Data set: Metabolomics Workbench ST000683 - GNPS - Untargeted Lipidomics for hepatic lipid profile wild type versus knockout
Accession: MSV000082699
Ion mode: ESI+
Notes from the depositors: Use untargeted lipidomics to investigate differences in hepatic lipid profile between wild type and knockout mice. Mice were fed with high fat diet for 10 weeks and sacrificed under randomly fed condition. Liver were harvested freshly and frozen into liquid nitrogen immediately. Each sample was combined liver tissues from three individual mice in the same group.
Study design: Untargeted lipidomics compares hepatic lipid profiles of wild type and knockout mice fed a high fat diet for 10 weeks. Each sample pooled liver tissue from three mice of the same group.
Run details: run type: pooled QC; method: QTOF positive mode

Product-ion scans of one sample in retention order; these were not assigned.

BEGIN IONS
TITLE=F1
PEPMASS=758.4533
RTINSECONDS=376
86.0976 5
124.9996 10
184.0721 100
184.8565 8
184.9614 5
185.0642 5
185.1672 5
478.3264 3
496.3392 8
502.3286 3
575.4999 3
756.1514 22
END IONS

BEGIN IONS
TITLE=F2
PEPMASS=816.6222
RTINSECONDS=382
184.0727 14
675.5316 3
758.5635 100
808.5809 16
816.6118 29
END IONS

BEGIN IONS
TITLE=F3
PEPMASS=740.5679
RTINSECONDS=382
203.1800 4
239.2368 3
269.2265 3
313.2731 23
330.2803 5
361.2739 3
367.2849 3
454.2928 2
597.5950 3
599.5004 100
600.5183 4
601.1046 3
END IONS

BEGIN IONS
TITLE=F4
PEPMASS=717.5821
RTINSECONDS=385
184.0730 2
575.5027 13
576.5047 100
END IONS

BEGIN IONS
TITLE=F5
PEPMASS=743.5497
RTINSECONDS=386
314.2770 3
600.5026 13
601.5104 13
602.5169 100
END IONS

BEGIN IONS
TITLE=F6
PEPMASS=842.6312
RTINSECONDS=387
184.0731 12
784.5836 100
842.6334 25
END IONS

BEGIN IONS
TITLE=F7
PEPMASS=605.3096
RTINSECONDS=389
95.0903 1
117.0109 6
135.1164 1
137.1303 1
149.0920 1
161.1343 1
191.1843 1
233.1897 1
234.1823 1
269.2247 1
284.2274 1
287.2311 1
307.2408 3
308.2281 2
311.2493 2
337.2730 9
338.2782 11
347.1732 1
347.1883 2
361.2742 2
478.4113 1
570.4271 2
570.4463 2
570.4683 6
575.3068 31
588.4695 7
588.5043 2
605.3101 100
END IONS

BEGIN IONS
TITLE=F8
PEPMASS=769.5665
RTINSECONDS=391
339.2885 3
340.2897 5
341.2949 4
626.5186 24
627.5216 21
628.5264 100
END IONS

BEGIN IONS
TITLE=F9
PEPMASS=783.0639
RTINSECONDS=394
124.9999 3
184.0731 100
185.0761 16
781.0735 4
END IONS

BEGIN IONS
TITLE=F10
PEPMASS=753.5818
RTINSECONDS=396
184.0709 2
269.2338 1
327.2823 5
387.2806 2
478.3252 9
479.3321 2
497.2958 1
518.2986 1
551.4959 1
552.4902 1
570.5195 12
580.5167 1
612.4948 2
612.5148 1
612.5350 3
613.5167 42
625.4197 2
694.4815 3
694.5213 16
734.5605 5
734.5858 4
735.6008 4
736.5822 2
753.5745 100
END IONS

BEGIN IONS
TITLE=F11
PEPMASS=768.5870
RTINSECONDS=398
184.0732 29
625.5191 7
626.5222 11
627.5266 85
766.1308 2
768.5771 100
END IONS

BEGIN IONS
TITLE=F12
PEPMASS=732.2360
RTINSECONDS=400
184.0730 100
185.0761 13
589.5188 2
590.5261 6
591.5237 34
END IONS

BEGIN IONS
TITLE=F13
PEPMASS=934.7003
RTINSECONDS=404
184.0731 14
760.5842 79
761.6042 2
834.5962 72
835.6075 2
934.6936 100
END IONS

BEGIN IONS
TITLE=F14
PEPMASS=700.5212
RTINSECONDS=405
266.2846 2
279.2653 2
313.2728 2
337.2745 43
364.2619 19
388.2614 1
427.3067 1
460.2802 3
537.4886 2
541.4946 1
559.5084 13
682.5146 2
700.5228 100
END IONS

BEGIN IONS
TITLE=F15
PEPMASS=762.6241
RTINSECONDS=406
86.0986 2
125.0009 6
184.0741 100
185.0770 51
186.0788 25
760.1585 9
END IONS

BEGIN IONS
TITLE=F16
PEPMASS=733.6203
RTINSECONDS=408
184.0733 34
185.0773 1
733.6164 100
END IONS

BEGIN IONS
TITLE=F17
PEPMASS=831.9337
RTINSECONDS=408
146.9823 3
184.0733 36
185.0761 3
489.2343 2
627.5337 7
649.5138 88
773.5023 100
810.5988 45
811.6021 46
812.6027 16
829.9704 2
END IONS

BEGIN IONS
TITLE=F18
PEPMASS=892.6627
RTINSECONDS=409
184.0716 12
810.6024 21
832.5597 2
834.5957 100
END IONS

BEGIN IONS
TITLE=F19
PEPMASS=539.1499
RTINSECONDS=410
252.2671 3
253.2709 3
264.2683 35
265.2717 38
282.0532 2
282.2786 5
283.0479 3
283.2827 5
284.0503 2
491.5016 3
503.4995 9
506.1036 3
520.5076 3
521.5111 100
522.1324 2
END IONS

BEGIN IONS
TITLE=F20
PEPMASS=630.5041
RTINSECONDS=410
211.2045 2
227.1805 2
229.2171 2
285.2409 83
293.2261 6
311.2387 10
385.2738 18
595.4714 10
613.4819 17
630.5046 100
END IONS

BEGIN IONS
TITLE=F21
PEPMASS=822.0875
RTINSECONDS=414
184.0726 87
341.3081 6
526.3229 6
627.5239 15
627.5613 6
628.5455 7
649.5115 12
650.5182 12
651.5515 6
652.5274 13
652.5498 10
653.5453 24
679.5354 9
680.5529 12
680.5769 7
681.5634 38
773.5015 16
773.5405 7
774.5165 24
786.5974 12
787.6023 8
808.5652 16
808.5997 12
810.6002 98
811.6069 100
812.5800 6
812.6316 16
822.0980 28
END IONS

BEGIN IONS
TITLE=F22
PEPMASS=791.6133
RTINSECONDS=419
164.0092 4
184.0735 7
185.0756 4
186.0770 4
627.5300 9
628.5422 12
649.5236 5
650.5213 100
651.5332 97
747.4865 3
748.4954 49
END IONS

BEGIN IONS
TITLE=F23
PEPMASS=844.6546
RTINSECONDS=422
184.0730 11
786.5984 100
844.6478 19
END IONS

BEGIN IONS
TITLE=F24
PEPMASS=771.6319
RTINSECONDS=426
184.0740 2
342.3071 3
343.3103 2
628.5377 10
629.5453 13
630.5491 100
END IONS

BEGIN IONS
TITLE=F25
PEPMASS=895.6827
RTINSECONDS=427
184.0728 19
812.6138 100
836.6239 5
837.6166 57
895.6712 18
END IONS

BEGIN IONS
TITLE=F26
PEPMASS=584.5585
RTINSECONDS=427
264.2669 7
270.2726 3
282.2810 8
285.2469 4
286.2519 4
287.2460 2
300.2846 3
300.2967 3
310.2479 5
311.2525 5
312.2585 5
313.2525 2
313.2691 5
314.2736 3
314.2898 2
315.2831 4
318.2971 3
318.3123 3
337.2658 3
338.2846 2
339.2861 5
341.3052 2
548.5336 8
548.5608 3
549.4779 63
566.5505 48
567.4965 4
584.5558 100
END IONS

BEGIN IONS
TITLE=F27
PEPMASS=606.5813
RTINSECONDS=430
135.1165 2
215.1785 3
233.1891 6
241.2047 3
247.2420 2
259.2019 3
285.2439 3
311.2507 5
313.2760 32
333.2421 2
337.2693 4
339.2897 100
571.4731 55
589.4828 15
606.5753 5
END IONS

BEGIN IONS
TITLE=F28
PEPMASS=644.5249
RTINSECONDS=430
81.0703 2
131.0876 3
145.1006 2
157.1024 2
183.1154 2
185.1327 3
187.1130 3
195.1145 2
201.1255 2
211.1477 3
225.2194 2
237.1605 2
251.1805 2
261.1660 2
279.1751 5
293.2285 10
297.1832 7
299.2587 100
311.2408 10
313.2748 16
339.2898 3
371.2206 20
371.2518 3
385.2734 25
389.2247 3
609.4797 24
609.5172 4
627.4622 87
END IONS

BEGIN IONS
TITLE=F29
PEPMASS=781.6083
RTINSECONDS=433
184.0718 2
355.3228 1
390.3044 2
391.3115 1
598.5501 6
638.5658 1
639.5641 2
640.5710 32
641.5466 10
722.5430 10
746.5941 2
781.6014 100
END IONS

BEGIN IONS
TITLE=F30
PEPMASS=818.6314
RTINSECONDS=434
184.0739 40
185.0758 3
451.3289 2
452.3318 2
465.3521 5
466.3459 4
633.5828 5
635.5339 3
656.6271 6
677.5471 24
759.4896 3
759.5266 7
759.5560 5
760.5849 100
775.5214 3
788.6278 3
800.6701 2
815.9878 2
END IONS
